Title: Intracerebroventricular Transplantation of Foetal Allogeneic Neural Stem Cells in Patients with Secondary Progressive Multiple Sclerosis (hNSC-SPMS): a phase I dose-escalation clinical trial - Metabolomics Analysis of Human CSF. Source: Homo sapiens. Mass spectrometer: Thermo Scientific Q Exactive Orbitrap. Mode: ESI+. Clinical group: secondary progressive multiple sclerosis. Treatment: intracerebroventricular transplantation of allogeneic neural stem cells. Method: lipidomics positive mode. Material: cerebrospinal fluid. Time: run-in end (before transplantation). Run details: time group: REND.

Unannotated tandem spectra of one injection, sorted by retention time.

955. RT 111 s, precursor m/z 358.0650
57.042, 40; 73.047, 127; 74.047, 41; 91.058, 577; 92.057, 89; 92.062, 71; 93.055, 146; 103.870, 51; 191.106, 148; 221.079, 43;
254.760, 44; 282.052, 46; 286.010, 95; 287.007, 146; 288.006, 218; 299.061, 153; 300.062, 999; 358.067, 181

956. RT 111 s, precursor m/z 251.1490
135.081, 46; 149.044, 99; 167.055, 999; 169.034, 46; 209.103, 170; 219.144, 23; 230.001, 40

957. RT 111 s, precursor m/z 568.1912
59.963, 773; 91.058, 999; 361.326, 968; 491.473, 993

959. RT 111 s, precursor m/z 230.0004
50.318, 760; 103.193, 788; 157.962, 856; 201.798, 999

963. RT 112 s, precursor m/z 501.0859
62.073, 587; 73.068, 751; 97.886, 753; 109.122, 847; 130.163, 686; 205.053, 876; 418.787, 999

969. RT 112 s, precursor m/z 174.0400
51.170, 447; 53.298, 472; 166.703, 555; 169.035, 999

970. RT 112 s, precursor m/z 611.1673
56.227, 995; 56.314, 862; 57.795, 784; 58.896, 774; 58.984, 961; 77.374, 976; 183.101, 999

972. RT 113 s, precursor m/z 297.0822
73.048, 67; 91.058, 184; 181.169, 25; 225.043, 167; 256.263, 22; 265.020, 54; 266.999, 237; 281.051, 268; 283.030, 999; 285.008, 26

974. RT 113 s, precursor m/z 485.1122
60.305, 12; 60.311, 13; 64.111, 15; 66.392, 14; 77.544, 17; 205.991, 16; 373.575, 20; 485.112, 999

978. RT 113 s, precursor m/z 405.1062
51.958, 398; 89.080, 418; 91.058, 999; 107.053, 890; 169.099, 450; 244.175, 471; 285.007, 620

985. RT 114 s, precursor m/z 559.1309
51.989, 46; 91.058, 102; 96.094, 53; 187.202, 58; 516.463, 68; 559.131, 999

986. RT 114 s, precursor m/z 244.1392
101.009, 97; 119.019, 999; 124.025, 42; 137.030, 722; 142.035, 632; 160.045, 275; 161.042, 40; 161.066, 776; 179.076, 697; 184.081, 56;
226.061, 51; 228.041, 129

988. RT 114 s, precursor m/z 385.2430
54.474, 166; 63.178, 179; 69.681, 191; 80.781, 171; 83.516, 177; 101.406, 200; 175.045, 999; 197.332, 232; 376.171, 300

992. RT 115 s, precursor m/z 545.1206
61.833, 732; 62.574, 754; 64.790, 919; 91.389, 798; 110.581, 928; 129.363, 765; 170.200, 999; 256.770, 919

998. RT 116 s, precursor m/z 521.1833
59.061, 999; 91.058, 162; 103.901, 65; 167.056, 197; 194.886, 83; 258.192, 75; 299.062, 242; 299.917, 84; 301.059, 202

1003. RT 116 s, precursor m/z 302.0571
55.081, 71; 101.948, 80; 116.153, 77; 162.936, 92; 224.064, 235; 226.044, 186; 302.060, 999

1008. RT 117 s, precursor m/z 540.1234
54.902, 182; 57.064, 206; 73.047, 267; 77.878, 186; 91.058, 999; 129.906, 207; 137.891, 196; 223.063, 308; 225.043, 249; 285.011, 289;
299.061, 276; 358.066, 266; 359.025, 274; 418.995, 766; 526.261, 274

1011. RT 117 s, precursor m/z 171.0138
72.045, 494; 74.085, 346; 78.872, 389; 89.071, 999; 171.014, 634

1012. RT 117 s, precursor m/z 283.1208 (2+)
223.064, 544; 225.043, 999; 227.022, 122; 285.006, 23; 285.029, 36; 301.059, 191

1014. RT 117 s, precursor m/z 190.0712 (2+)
149.045, 94; 151.024, 20; 167.055, 999; 169.035, 266

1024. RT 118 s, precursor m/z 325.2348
115.409, 586; 126.014, 645; 216.625, 678; 284.294, 999; 302.058, 905

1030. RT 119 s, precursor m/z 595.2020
58.911, 69; 59.061, 999; 61.081, 84; 89.995, 93; 462.874, 101; 513.853, 120

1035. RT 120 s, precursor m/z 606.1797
50.916, 762; 149.949, 850; 226.974, 975; 228.848, 999; 533.342, 978

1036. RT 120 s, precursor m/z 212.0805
93.858, 269; 146.975, 308; 169.052, 321; 170.035, 999; 170.054, 551

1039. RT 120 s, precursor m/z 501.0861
92.155, 999; 110.787, 703; 140.847, 591; 199.119, 568; 331.684, 775

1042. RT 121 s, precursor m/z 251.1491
135.081, 44; 149.045, 121; 167.055, 999; 169.034, 47; 190.071, 20; 209.102, 217

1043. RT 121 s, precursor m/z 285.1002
55.036, 42; 62.000, 40; 225.042, 939; 225.062, 569; 226.043, 106; 227.003, 57; 227.021, 144; 227.041, 999; 229.020, 73; 261.030, 98;
268.979, 64

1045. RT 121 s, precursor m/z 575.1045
104.943, 999; 105.140, 956; 350.659, 973; 402.373, 874

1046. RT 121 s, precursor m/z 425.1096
94.127, 499; 385.745, 566; 389.138, 654; 425.109, 999

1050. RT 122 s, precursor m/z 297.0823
51.036, 22; 73.048, 116; 89.123, 25; 90.098, 25; 91.058, 198; 163.871, 29; 204.981, 25; 225.043, 139; 251.004, 30; 256.264, 33;
265.021, 35; 266.999, 201; 275.820, 28; 281.051, 299; 283.030, 999

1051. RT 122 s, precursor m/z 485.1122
56.020, 29; 183.895, 40; 185.814, 36; 315.285, 41; 359.890, 41; 394.185, 49; 485.113, 999

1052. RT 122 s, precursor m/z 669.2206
59.061, 999; 575.463, 22

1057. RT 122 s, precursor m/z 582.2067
87.878, 656; 90.088, 851; 240.947, 820; 337.944, 999; 491.775, 862

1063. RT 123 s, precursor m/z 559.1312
64.817, 70; 83.831, 69; 91.058, 173; 96.488, 89; 231.613, 73; 559.132, 999

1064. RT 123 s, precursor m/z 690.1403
58.950, 504; 60.021, 440; 91.058, 999; 123.049, 524; 214.934, 679; 218.844, 529; 547.703, 517; 640.059, 640; 648.222, 528

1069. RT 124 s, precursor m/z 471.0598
53.185, 999; 64.316, 907; 74.263, 944; 77.512, 831; 80.508, 913; 84.749, 846; 255.634, 963; 263.554, 917; 359.087, 963

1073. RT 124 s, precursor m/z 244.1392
70.020, 29; 97.067, 26; 101.009, 60; 119.019, 999; 137.030, 578; 142.035, 625; 143.056, 42; 160.045, 241; 161.041, 33; 161.066, 805;
179.076, 683; 184.082, 60; 228.042, 51

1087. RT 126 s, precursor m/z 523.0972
72.988, 96; 73.048, 232; 91.058, 999; 128.869, 109; 167.055, 234; 169.971, 100; 175.143, 92; 308.939, 104; 359.029, 321; 418.995, 169

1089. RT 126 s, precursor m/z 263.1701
89.110, 69; 95.086, 95; 98.966, 85; 104.993, 86; 119.019, 999; 137.030, 718; 161.041, 159; 161.066, 848; 179.076, 808; 213.222, 71;
220.009, 75

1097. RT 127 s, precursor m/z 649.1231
67.566, 765; 80.045, 959; 98.148, 827; 147.522, 866; 212.116, 850; 642.952, 999
